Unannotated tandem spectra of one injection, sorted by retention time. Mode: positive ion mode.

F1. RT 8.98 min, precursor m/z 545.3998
174.1026:6 184.0721:7 190.0172:5 201.0922:4 231.1032:5 237.2237:19 238.2250:6 242.1526:5 249.2256:5 277.2124:5 291.2246:5 307.2555:5 309.1985:6 309.2764:4 311.2543:20 312.2378:4 313.1790:7 330.2875:6 394.1985:5 439.2755:8 487.3175:4 511.2762:4 528.3339:4 528.4094:6 532.6420:5 543.3538:13 543.4180:6 545.4002:100

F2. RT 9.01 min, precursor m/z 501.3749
133.1042:7 184.0838:6 188.1400:7 194.0430:6 223.0970:6 237.2226:23 238.2274:6 249.0736:7 249.2240:9 260.2062:9 263.2334:8 264.1862:7 265.2199:16 265.2505:6 267.1789:7 290.2657:7 291.2378:7 358.2565:10 396.3039:6 427.3079:8 428.2951:8 463.2701:6 476.8221:9 476.9871:9 480.6557:8 499.2896:6 499.3447:17 501.3766:100

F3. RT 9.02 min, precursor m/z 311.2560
97.0623:8 105.1110:8 135.0449:7 135.1218:8 141.1244:7 153.0500:8 153.1337:8 167.1415:12 172.0854:9 179.1856:9 209.1201:36 237.1129:33 238.1010:11 249.2620:12 251.2383:26 255.1226:17 256.1203:11 273.2160:24 279.2349:14 291.2676:10 293.1817:9 293.2825:21 295.1988:8 295.3024:18 309.1981:8 309.2444:9 309.2851:13 311.2561:100

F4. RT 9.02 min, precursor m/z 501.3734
131.0867:6 139.0979:7 145.1007:8 184.0762:7 234.0848:8 237.1926:8 237.2211:25 238.2261:11 249.2274:12 251.2352:8 252.2390:8 259.2018:9 261.2054:9 263.1918:9 263.2368:20 265.1969:11 265.2536:12 267.2308:7 273.1782:8 274.2065:7 278.2420:9 305.1756:7 394.7911:8 411.3141:6 436.3268:7 463.2918:13 499.3323:28 501.3759:100

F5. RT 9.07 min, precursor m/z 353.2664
100.0749:4 111.0835:5 111.1155:4 125.0964:5 135.1209:9 137.1323:5 161.1342:6 167.1398:4 184.0748:5 191.1794:4 226.2115:6 263.2417:5 267.1863:8 295.2878:5 303.3059:7 310.2243:8 313.2136:4 313.2924:16 320.2664:6 321.3159:19 331.3047:10 332.3072:7 335.2922:7 338.3422:100 339.3506:4 351.2357:5 351.2807:7 353.2648:53

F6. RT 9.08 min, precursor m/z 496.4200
136.0707:5 184.0745:12 210.1847:5 223.0855:7 229.0671:7 251.2467:4 259.2045:100 260.2051:29 263.1990:5 263.2398:12 277.2126:8 280.2765:6 283.1768:18 284.1789:5 285.2360:6 313.1461:5 313.2247:5 363.2200:7 384.3367:5 387.2508:5 405.3106:6 457.3448:5 458.2817:4 493.3492:7 493.4120:12 493.8652:8 494.3083:6 494.3470:7

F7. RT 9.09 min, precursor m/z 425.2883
127.1120:11 133.0994:7 157.1023:8 160.1138:6 169.1095:7 173.0979:6 187.2014:8 189.0905:11 197.2278:9 214.1299:7 229.0882:8 235.1415:6 243.0573:8 249.1763:7 261.2222:9 291.1677:8 316.2338:7 339.2328:7 357.2485:8 382.2805:7 405.3184:13 407.3010:6 409.3066:8 411.3452:8 422.7651:8 423.2639:9 423.3987:6 425.2885:100

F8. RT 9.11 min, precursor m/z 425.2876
105.0697:3 121.0999:8 133.1017:4 144.1464:3 147.1162:3 149.0223:5 159.0788:3 171.0070:3 184.1014:3 184.1985:3 185.0957:3 191.1795:3 197.2236:3 221.1334:4 247.1532:3 271.1628:3 285.1802:4 341.7234:3 362.7805:3 389.2804:3 391.2898:4 407.2515:3 409.3064:3 410.3863:5 422.2558:3 423.2706:4 423.3329:3 425.2879:100

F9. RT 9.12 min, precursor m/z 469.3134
108.0843:13 111.0780:7 171.0790:5 183.1178:8 219.1004:9 231.1692:10 233.0683:6 237.2227:23 241.0832:7 245.1889:5 249.2260:8 259.1992:21 263.2336:6 269.1306:7 386.7478:8 422.3043:5 450.3406:7 452.3242:6 453.2955:8 467.3147:28 467.3982:8 469.3110:100

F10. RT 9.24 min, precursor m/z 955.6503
97.0661:7 166.0602:7 184.0730:27 359.1934:6 378.2294:7 467.3071:5 468.3149:5 480.2543:9 482.3126:4 509.3254:8 519.3055:7 525.3604:5 643.2616:5 737.5587:7 955.6555:100

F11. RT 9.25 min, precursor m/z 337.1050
73.9437:8 225.0948:5 227.1283:5 266.2929:9 299.2525:6 320.2968:9 335.1807:9 335.2173:43 335.2944:15 337.1069:100

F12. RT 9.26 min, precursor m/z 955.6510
107.0879:10 184.0751:16 185.0740:6 219.1268:6 276.1988:6 281.1093:5 298.1607:7 407.1520:6 459.3121:4 497.3041:4 499.2678:5 503.3862:5 509.3248:7 608.2934:6 699.9619:5 722.5095:4 854.5068:8 935.7416:6 951.5505:5 951.6882:6 952.6101:7 952.7133:4 953.5074:6 953.5720:7 953.6279:6 955.6534:100

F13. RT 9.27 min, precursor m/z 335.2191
150.0661:4 150.1308:5 151.1491:5 161.1313:11 168.0278:5 209.1309:5 224.0946:7 273.2090:4 274.2313:3 319.3077:5 328.2777:5 333.1652:28 333.2414:4 333.2786:9 335.2190:100

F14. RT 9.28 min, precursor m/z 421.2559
125.0594:6 133.0994:6 135.1069:6 137.1326:4 140.1416:12 145.1003:6 149.0238:12 155.1035:6 171.0657:5 172.1453:6 174.1278:5 175.1472:5 184.0748:9 192.1185:5 227.1280:5 231.1304:6 279.1346:5 279.2133:5 292.9782:5 353.7834:5 377.2808:6 389.2664:6 393.3185:9 418.2812:6 418.4092:16 419.2433:6 419.3008:6 421.2566:100

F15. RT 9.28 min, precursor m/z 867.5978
109.1122:7 147.0711:8 160.0871:7 161.1064:5 184.0753:41 235.9934:6 261.2130:5 279.2100:6 354.2362:7 355.2947:5 369.3029:4 393.2254:6 421.2472:7 432.1933:6 456.1663:6 553.2609:9 610.5698:6 625.7364:7 774.5513:5 833.5674:5 845.5286:5 850.6102:6 855.6581:7 864.5688:6 865.4010:7 865.5373:7 865.5948:8 867.6041:100

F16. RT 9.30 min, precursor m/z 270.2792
102.0979:5 111.0770:3 119.0859:4 125.1313:5 169.0463:4 185.1036:4 189.1314:3 198.1047:2 231.1726:3 250.2303:2 268.2338:11 270.2795:100

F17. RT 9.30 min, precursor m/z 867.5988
184.0737:19 185.0734:3 222.1836:3 371.1231:3 387.2245:4 411.1559:3 478.2906:3 553.2479:2 554.3485:3 863.5566:2 863.6251:4 864.0026:3 864.4817:3 864.6605:2 867.5994:100

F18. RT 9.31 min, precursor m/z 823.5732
46.9843:4 104.1061:4 125.0000:12 156.0365:5 161.0926:4 175.1435:3 184.0731:88 184.1848:4 185.0742:5 186.0763:6 214.1562:4 352.2810:4 402.7195:3 455.3042:3 576.4245:3 591.3866:4 624.4481:4 638.5323:4 644.5900:6 653.4011:3 806.5695:6 807.5615:6 819.4109:4 820.5198:4 820.6255:6 821.5495:8 821.6727:13 823.5726:100

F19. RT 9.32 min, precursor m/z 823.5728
124.9965:10 165.0800:4 184.0736:51 185.0752:6 257.2262:5 274.2502:3 411.1543:4 425.2725:4 465.3295:3 497.3134:3 511.1751:3 513.3545:5 541.2039:3 575.5007:3 616.3390:4 644.6137:4 658.9400:3 746.4557:3 789.4283:3 803.9314:3 805.5233:4 806.6389:4 810.6083:3 820.6331:3 821.4741:4 821.5433:6 821.6677:14 823.5731:100

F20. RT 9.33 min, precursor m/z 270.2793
100.0465:3 102.0887:6 146.1878:4 153.1680:4 159.1184:3 231.1744:5 234.2339:3 253.2182:3 267.2331:3 268.2395:5 270.2798:100

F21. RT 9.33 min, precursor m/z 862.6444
68.9846:10 105.0739:8 119.0924:11 133.0838:10 138.0609:10 184.0713:100 185.0796:7 194.9004:11 203.1011:9 248.1058:12 307.2096:9 364.2549:14 387.2927:9 391.1912:12 393.2077:10 427.2447:6 577.3503:7 580.8038:11 616.4500:9 717.9759:10 804.5988:7 854.9943:10 857.1440:8 858.5590:7 859.5707:11 860.5504:11 860.6084:18 862.6407:62

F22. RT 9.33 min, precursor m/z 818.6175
137.0950:6 168.0719:7 184.0729:100 185.0781:7 194.1140:5 209.1824:5 252.2719:4 271.1633:5 284.2704:6 300.2883:3 327.1873:4 370.3740:4 378.1210:5 427.2573:6 502.3276:4 504.3277:6 509.2861:4 519.8856:5 618.3502:5 656.6089:11 788.4711:5 802.5690:4 814.5892:6 815.4997:4 816.3898:4 816.5749:8 816.6804:6 818.6134:28

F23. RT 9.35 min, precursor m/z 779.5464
121.0998:2 124.9977:3 150.0671:3 154.0481:2 159.1147:2 168.0773:27 184.0737:86 185.0752:5 249.1848:3 316.1686:2 333.1628:3 335.2197:5 389.3763:3 467.3168:3 470.3257:3 481.3010:3 516.3882:2 518.4843:3 527.5275:3 566.2683:2 584.3477:2 622.7946:3 633.3710:2 761.5119:3 776.5984:3 776.6159:3 777.6446:11 779.5488:100

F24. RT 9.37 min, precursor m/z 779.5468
125.0008:2 152.1557:1 166.0679:2 168.0777:13 174.7857:1 184.0743:45 185.0764:3 186.0791:2 262.2508:2 328.4072:2 333.1729:2 357.2483:2 384.2602:2 416.2597:1 534.8468:1 537.7953:1 539.3276:1 555.3421:2 619.5283:2 689.9116:1 716.5065:2 761.5073:1 775.5906:2 776.5332:2 776.5922:1 777.4749:2 777.6439:6 779.5497:100

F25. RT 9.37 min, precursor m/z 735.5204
124.9978:2 168.0809:3 184.0738:35 185.0771:4 207.0652:4 229.1453:3 235.0652:2 249.1848:3 282.2790:4 308.2928:2 313.2707:2 325.2377:2 337.0999:3 339.2863:2 415.2694:2 419.2986:2 455.3103:2 510.3171:2 581.5725:4 592.9503:2 607.3730:2 694.9774:3 702.5424:2 727.4112:2 731.5818:5 733.4703:4 733.5192:3 735.5223:100

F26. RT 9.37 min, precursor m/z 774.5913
123.0455:4 137.1398:5 150.0679:6 161.0750:5 168.0790:39 184.0737:100 189.0890:5 210.1170:4 224.0083:6 337.1071:5 347.2547:6 480.7603:5 499.3472:5 519.4146:5 589.5540:7 590.5722:6 591.5514:5 593.4837:5 594.5031:4 738.5533:5 753.0232:4 759.5645:5 771.3987:5 771.5751:5 772.6094:5 772.7803:5 772.8746:4 774.5905:48

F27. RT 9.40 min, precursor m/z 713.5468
125.0012:4 176.0790:5 177.1162:7 184.0745:100 252.2437:5 255.1027:5 310.1960:6 328.0972:5 337.1051:9 341.2122:5 353.2037:5 394.2046:5 397.1639:4 413.3002:6 440.3265:6 459.2706:5 487.8239:5 500.3563:6 530.4573:7 555.7263:5 672.9972:5 680.4295:7 693.4716:6 703.4240:5 710.4725:13 710.5457:7 711.4474:6 713.5508:30

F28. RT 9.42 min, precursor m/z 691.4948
118.0897:1 133.1040:1 147.1171:1 184.0712:8 238.1000:1 333.1704:2 365.1346:1 376.2324:2 378.3385:1 414.7311:1 425.3328:1 426.3010:2 454.2609:1 485.2637:1 487.8414:1 547.4726:1 566.2826:1 622.9533:1 674.7679:1 677.4550:1 682.4043:2 685.4636:1 687.5441:1 688.4877:1 688.5486:3 689.4358:1 689.5079:2 691.4963:100

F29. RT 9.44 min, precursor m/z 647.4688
116.0647:1 117.0675:2 123.1194:1 129.0774:1 133.8844:1 135.1150:1 162.0963:1 175.0737:1 181.1127:1 182.1097:1 184.0728:5 188.1160:1 207.1612:1 219.1811:1 311.3028:2 325.2713:1 333.1659:2 335.2285:1 337.1072:4 347.2561:1 405.3479:1 495.8510:1 516.7299:1 626.4844:1 645.3742:1 645.4590:1 645.5151:1 647.4698:100

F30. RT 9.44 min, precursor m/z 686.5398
133.0880:9 154.1764:7 177.1130:9 184.0724:18 221.1374:6 295.6897:8 297.2512:8 339.1851:6 355.2692:6 362.1653:8 367.2369:7 378.3261:7 379.2094:7 437.2810:7 516.3864:7 519.3743:11 552.7904:7 667.3748:7 669.5129:21 670.5034:9 671.5313:7 680.3588:8 682.0457:7 683.4391:16 683.4947:10 684.4378:9 684.5543:6 686.5381:100

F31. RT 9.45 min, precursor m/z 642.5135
133.0877:9 136.1166:10 174.9539:10 177.0876:15 177.1192:10 184.0733:21 189.0998:10 204.1080:9 250.1746:10 311.2160:10 333.1669:19 337.0961:18 355.2249:10 470.3255:9 493.8115:9 536.3478:10 547.4076:11 580.3919:17 625.4866:30 626.4996:23 627.5067:13 628.4882:14 639.5169:10 640.3747:10 640.4264:17 640.4925:11 640.9375:11 642.5154:100

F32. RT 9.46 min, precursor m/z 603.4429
91.0509:2 137.0918:1 188.1053:2 198.9753:2 243.1594:2 294.1636:2 325.2646:3 333.1727:1 337.1041:1 339.2972:2 366.2187:1 377.2381:2 410.3346:2 479.3288:1 511.3328:2 541.1579:2 543.3506:1 544.3619:2 548.5063:2 561.8849:2 571.4007:2 600.3228:2 600.3757:2 601.0212:2 601.4160:2 603.4438:100

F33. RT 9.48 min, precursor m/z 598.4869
132.0818:18 133.0907:30 177.1653:16 184.0697:23 211.2413:24 231.1243:17 251.2377:14 273.2186:13 290.2505:14 318.2923:15 337.1109:13 367.3181:15 371.2252:13 435.3120:18 471.8234:17 472.2339:18 560.0102:18 575.3530:16 578.4581:12 581.4565:62 582.4647:35 595.3843:16 595.4683:16 596.4200:19 596.5853:19 596.6362:17 596.8937:17 598.4891:100

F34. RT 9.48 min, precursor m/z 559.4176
93.0674:4 123.0819:6 171.0719:6 184.0747:9 206.1646:6 223.0914:4 232.1271:5 275.2327:5 303.2578:6 309.2480:4 311.2301:11 311.2633:4 345.2281:4 353.2495:5 385.2126:5 387.2951:8 389.2349:6 398.2878:6 412.4056:6 511.2448:6 544.4358:4 556.4365:6 557.4592:6 559.4186:100

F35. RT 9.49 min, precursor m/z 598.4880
133.0848:10 137.0115:14 154.1198:14 162.0939:14 184.0753:22 197.1198:16 203.1327:10 256.1427:15 280.1986:13 288.0218:15 327.1927:13 333.1688:16 337.0994:23 347.7162:14 353.2316:12 370.2543:14 371.2207:17 412.2429:10 514.2667:13 581.4597:60 582.4662:21 595.3488:12 596.3008:13 596.4828:22 598.4875:100

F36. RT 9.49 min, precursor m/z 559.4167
133.0861:2 184.0739:4 213.0607:3 230.1079:3 250.1847:2 272.1602:3 299.0740:2 301.0495:2 342.2272:3 372.2322:3 473.3066:3 491.6841:3 548.4230:3 549.9843:3 557.3433:2 557.3799:3 557.4711:4 559.4170:100

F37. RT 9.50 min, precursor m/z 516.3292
119.0482:9 120.0821:10 175.1083:14 184.0732:17 202.1220:14 221.1156:11 221.2302:7 230.1127:13 248.1342:32 265.2490:23 265.3008:11 266.2516:10 274.2399:8 275.1771:11 278.2590:8 305.3057:11 330.7397:10 331.1655:8 334.1781:8 342.1830:11 349.2542:8 394.2935:10 404.2040:12 457.3114:8 513.3777:7 514.3358:14 514.4395:10 516.3271:100

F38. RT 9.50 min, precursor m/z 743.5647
109.1019:7 131.0840:4 135.1116:6 167.9803:5 184.0738:100 185.0779:12 186.0846:5 196.0797:6 313.2778:4 322.7304:5 337.1099:9 338.1050:5 353.2638:5 430.2851:13 431.2940:4 433.3124:5 443.2362:5 446.2391:5 489.8690:5 499.3829:6 559.4319:5 563.5355:6 605.5170:4 641.4150:5 740.6313:6 741.5433:9 741.5870:6 743.5681:32

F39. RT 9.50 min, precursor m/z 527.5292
105.0744:8 109.0629:7 115.0557:7 151.0783:8 179.0800:8 184.0737:7 225.0767:6 240.1268:8 243.0893:7 263.2333:6 281.2395:6 297.1512:6 302.1514:7 305.2974:13 317.2906:7 319.3168:9 337.1945:5 453.2700:7 467.3331:8 473.9299:10 480.3727:6 488.9406:8 524.4688:6 524.8499:10 525.3021:9 525.3673:10 525.4490:7 527.5295:100

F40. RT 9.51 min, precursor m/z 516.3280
105.0703:9 140.1416:9 147.0482:12 147.0643:11 181.0502:9 184.0706:11 202.1235:15 202.1541:14 220.1369:11 223.2073:7 225.0424:10 237.2232:13 244.0628:9 248.1298:19 256.1044:10 266.1399:7 272.0833:7 299.0665:17 303.1921:9 337.0664:10 344.1837:8 404.1944:8 408.2724:9 473.2483:11 503.1121:12 513.3778:7 514.3446:9 516.3281:100

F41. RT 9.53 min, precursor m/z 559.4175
165.0853:1 167.0971:1 184.0735:2 205.0837:1 226.0488:1 227.0331:1 266.9984:1 269.0022:1 285.0091:1 286.0102:1 294.1015:1 299.0720:2 327.2438:1 356.0745:1 357.0488:1 364.2777:1 371.0985:1 372.1043:1 373.1055:1 374.1009:1 375.0995:1 418.2458:1 459.7836:1 547.3516:1 556.4655:1 557.3454:1 557.4518:1 559.4171:100

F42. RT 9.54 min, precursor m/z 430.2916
107.0581:8 109.1019:6 129.0760:8 145.0622:11 145.1044:11 155.0905:9 158.9090:8 184.0729:10 194.1155:8 194.1959:8 221.2277:13 245.1494:7 249.1281:9 273.1966:8 287.2052:8 319.1458:11 337.2853:11 365.3113:7 367.2826:11 391.2925:8 411.3848:6 413.3440:12 414.3470:17 414.4046:8 427.3443:20 428.3452:15 428.3897:12 430.2910:100

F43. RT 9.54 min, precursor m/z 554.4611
133.0839:26 207.0318:23 223.0633:42 224.0637:11 225.0444:58 226.0446:10 266.9995:30 281.0512:27 282.0529:16 285.0090:21 286.0124:15 299.0623:25 300.0583:13 327.2027:18 333.1706:10 343.3255:14 355.0696:47 356.0707:11 357.0688:13 371.1006:100 372.1035:60 373.0978:31 519.3734:11 537.4362:68 538.4376:32 539.4266:15 551.3546:11 554.4584:72

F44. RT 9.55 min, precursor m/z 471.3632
135.1196:8 164.1461:6 183.0819:5 189.0927:4 206.0675:5 227.1834:6 231.1696:5 257.2492:6 296.1856:4 300.1314:6 301.3489:5 329.2409:4 401.8001:5 431.3486:5 439.3294:7 444.7275:6 454.3046:5 454.4702:4 468.3192:8 469.3482:7 469.4221:4 471.3625:100

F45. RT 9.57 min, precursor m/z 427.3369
100.0752:6 119.0866:9 133.0987:5 149.1058:6 153.0573:6 173.1004:7 174.1345:5 176.1115:5 185.1401:5 197.1363:7 201.1278:7 207.1137:6 222.1167:12 223.1206:6 269.1901:6 287.2003:15 303.1295:6 331.3146:6 332.2405:7 365.3464:5 391.3014:6 395.2881:6 406.2894:6 407.3198:5 410.3348:5 425.3015:6 425.3398:8 427.3403:100

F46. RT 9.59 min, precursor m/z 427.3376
91.0581:3 125.0586:4 133.1055:4 181.1114:3 184.0749:3 187.1549:4 195.1123:4 211.1460:4 223.1488:5 229.1572:6 287.2024:8 294.9720:4 301.2539:5 322.7052:4 344.2534:4 369.2312:5 375.3109:7 391.2948:4 392.3004:3 393.3052:4 408.3352:4 409.3142:4 411.3134:4 415.3047:3 415.8579:4 424.2934:3 425.3005:5 427.3398:100

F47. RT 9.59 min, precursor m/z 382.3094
105.0716:4 135.1094:4 149.0633:4 156.1111:4 175.1496:4 183.1149:5 184.0768:4 203.1517:5 239.1409:3 248.2375:4 255.2012:5 296.1947:5 341.2548:3 362.2520:4 362.2910:11 363.2989:3 365.3210:3 380.3186:11 380.3510:3 382.3106:100

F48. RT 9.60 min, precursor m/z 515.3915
96.0889:1 103.0819:1 105.0662:1 107.0714:1 125.1281:1 137.0161:1 147.0476:1 159.1022:1 184.0742:1 202.1219:1 219.0914:1 239.2373:3 240.2446:1 251.2296:1 257.1174:1 257.2483:3 275.2540:1 287.2290:1 297.2376:1 317.1712:1 360.1146:1 360.2429:1 434.7314:1 479.3123:1 486.9898:1 512.3688:1 513.3178:1 515.3925:100

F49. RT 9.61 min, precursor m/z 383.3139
108.0904:5 109.0997:6 149.0675:5 156.0863:5 157.0956:3 171.1214:4 184.0733:3 185.0824:5 186.1225:4 240.2253:4 284.1965:7 363.3047:5 365.3131:4 367.2736:4 381.3020:9 383.3129:100

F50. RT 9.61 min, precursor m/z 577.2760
155.0965:6 184.0777:11 201.1667:5 204.0744:4 265.2527:5 270.1852:6 279.2080:4 297.2466:4 311.2670:4 317.1489:6 337.1145:5 350.1344:5 373.1937:9 440.2417:5 447.1411:7 521.2167:6 535.2754:7 539.3668:5 554.3021:6 560.3935:4 568.8704:3 575.3551:5 577.2787:100

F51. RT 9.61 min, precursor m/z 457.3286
173.1305:7 175.1487:7 183.0665:8 184.0714:4 185.1414:5 205.1394:4 207.1065:5 209.1239:5 265.1560:6 282.2810:4 285.2535:4 298.1931:6 393.3181:5 425.3466:5 428.3287:8 438.4046:13 439.3216:10 441.3339:11 443.3543:9 454.3936:5 455.1729:7 455.2866:14 455.3323:14 455.3836:6 457.3323:100

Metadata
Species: Tunicata
Instrument: Bruker Maxis qTOF
Preparation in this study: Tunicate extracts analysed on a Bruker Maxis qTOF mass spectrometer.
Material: tunicate extract
Method: Bruker Maxis qTOF
Setting: South Africa marine collection
Data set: South African Tunicate Collection
Keywords: Tunicates
MassIVE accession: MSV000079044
